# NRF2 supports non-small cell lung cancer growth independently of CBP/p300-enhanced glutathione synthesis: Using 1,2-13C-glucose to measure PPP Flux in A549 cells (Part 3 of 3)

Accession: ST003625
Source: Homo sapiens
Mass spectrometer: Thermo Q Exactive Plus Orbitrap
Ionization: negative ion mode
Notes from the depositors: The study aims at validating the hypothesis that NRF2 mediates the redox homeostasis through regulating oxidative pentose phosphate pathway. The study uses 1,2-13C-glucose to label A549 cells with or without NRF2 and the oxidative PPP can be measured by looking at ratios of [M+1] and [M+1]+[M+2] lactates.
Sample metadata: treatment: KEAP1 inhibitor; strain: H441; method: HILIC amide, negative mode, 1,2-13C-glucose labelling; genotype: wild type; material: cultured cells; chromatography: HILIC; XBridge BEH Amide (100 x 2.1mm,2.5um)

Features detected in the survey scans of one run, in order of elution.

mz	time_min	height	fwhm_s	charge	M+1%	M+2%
435.557	5.05	1.9e6	3	2	68	-
132.965	5.05	1.7e6	3	1	8	12
306.077	5.05	1.5e6	5	-	-	-
527.090	5.05	9.8e5	2	2	53	-
289.115	5.05	8.2e5	2	-	-	-
437.563	5.05	6.3e5	2	2	33	-
528.093	5.05	5.9e5	2	2	45	-
304.079	5.05	5.4e5	3	-	-	-
646.168	5.05	4.3e5	4	-	-	-
427.026	5.06	1.7e6	5	-	-	-
101.023	5.06	1.0e6	35	-	-	-
346.030	5.06	5.6e5	3	-	-	-
619.124	5.06	4.4e5	1	-	-	-
618.623	5.06	3.3e5	3	-	-	-
137.024	5.06	3.0e5	5	-	-	-
114.935	5.06	9.8e5	3	-	-	-
137.035	5.06	3.2e5	4	-	-	-
345.529	5.06	5.1e5	4	-	-	-
91.030	5.07	1.5e6	2	-	-	-
262.025	5.07	9.8e5	4	-	-	-
115.058	5.07	2.8e5	4	-	-	-
510.002	5.07	1.3e6	7	-	-	-
290.556	5.07	6.0e5	2	-	-	-
171.910	5.07	4.6e5	3	-	-	-
582.118	5.07	3.1e5	2	-	-	-
61.017	5.08	4.5e6	2	-	-	-
507.995	5.08	2.6e6	7	-	-	-
426.022	5.08	2.5e6	7	-	-	-
508.998	5.08	1.6e6	7	-	-	-
259.022	5.08	1.5e6	3	-	-	-
273.002	5.08	1.3e6	2	1	11	-
430.036	5.08	7.2e5	5	-	-	-
275.009	5.08	6.7e5	3	-	-	-
168.036	5.08	3.7e5	1	-	-	-
689.055	5.08	3.4e5	6	-	-	-
158.938	5.08	2.8e5	3	-	-	-
155.001	5.08	3.1e6	2	-	-	-
473.079	5.08	5.2e5	2	2	82	-
302.052	5.08	3.4e5	3	-	-	-
320.063	5.09	5.2e5	2	-	-	-
85.028	5.09	3.5e5	5	-	-	-
290.013	5.09	2.5e6	2	2	57	-
380.543	5.09	1.7e6	2	2	30	-
381.546	5.09	1.6e6	2	2	53	-
115.030	5.09	1.6e6	2	1	14	-
177.031	5.09	1.4e6	2	-	-	-
323.029	5.09	1.0e6	2	1	22	11
428.029	5.09	9.6e5	6	-	-	-
429.032	5.09	7.0e5	5	-	-	-
291.518	5.09	6.0e5	2	2	46	-
407.009	5.09	3.7e5	2	-	-	-
383.553	5.09	3.3e5	2	2	49	-
564.612	5.09	2.8e5	2	1	46	-
583.040	5.10	4.7e6	2	1	61	-
506.992	5.10	3.6e6	7	-	-	-
88.039	5.10	2.9e6	7	-	-	-
289.010	5.10	2.5e6	2	2	28	-
585.047	5.10	2.0e6	2	1	38	14
134.046	5.10	1.3e6	5	-	-	-
113.023	5.10	1.2e6	2	1	13	-
175.024	5.10	9.3e5	2	1	15	-
64.337	5.10	7.2e5	2	-	-	-
64.560	5.10	6.8e5	2	-	-	-
349.054	5.10	6.0e5	3	-	-	-
301.004	5.10	5.9e5	2	2	43	-
300.001	5.10	5.3e5	2	-	-	-
351.061	5.10	5.1e5	3	-	-	-
472.076	5.10	4.9e5	2	2	40	-
353.068	5.10	4.2e5	3	-	-	-
158.924	5.10	4.0e5	5	-	-	-
406.005	5.10	3.9e5	2	-	-	-
292.527	5.10	2.9e5	2	-	-	-
235.075	5.10	2.8e5	3	-	-	-
302.007	5.10	2.7e5	2	-	-	-
138.970	5.10	2.7e5	2	-	-	-
155.001	5.11	3.5e6	2	-	-	-
114.055	5.11	2.3e6	3	-	-	-
91.030	5.11	1.7e6	4	-	-	-
259.141	5.11	3.8e5	5	-	-	-
174.988	5.12	3.2e6	2	1	5	-
527.971	5.12	3.2e5	6	-	-	-
125.899	5.12	3.0e5	2	-	-	-
89.023	5.13	3.9e6	3	-	-	-
61.017	5.13	5.0e6	6	-	-	-
127.000	5.14	3.3e6	8	-	-	-
117.009	5.14	8.8e5	4	-	-	-
132.867	5.14	3.4e5	1	-	-	-
223.020	5.14	3.1e5	6	-	-	-
132.963	5.14	8.6e5	4	1	8	-
133.009	5.14	6.5e5	3	-	-	-
155.001	5.14	4.3e6	6	-	-	-
88.039	5.14	3.0e6	5	-	-	-
114.055	5.14	2.2e6	2	-	-	-
259.022	5.14	9.5e5	2	-	-	-
305.045	5.14	6.7e5	17	-	-	-
171.910	5.14	5.0e5	3	-	-	-
112.984	5.14	4.3e5	3	-	-	-
113.014	5.14	3.3e5	4	-	-	-
125.899	5.14	3.1e5	2	-	-	-
134.046	5.15	1.5e6	9	-	-	-
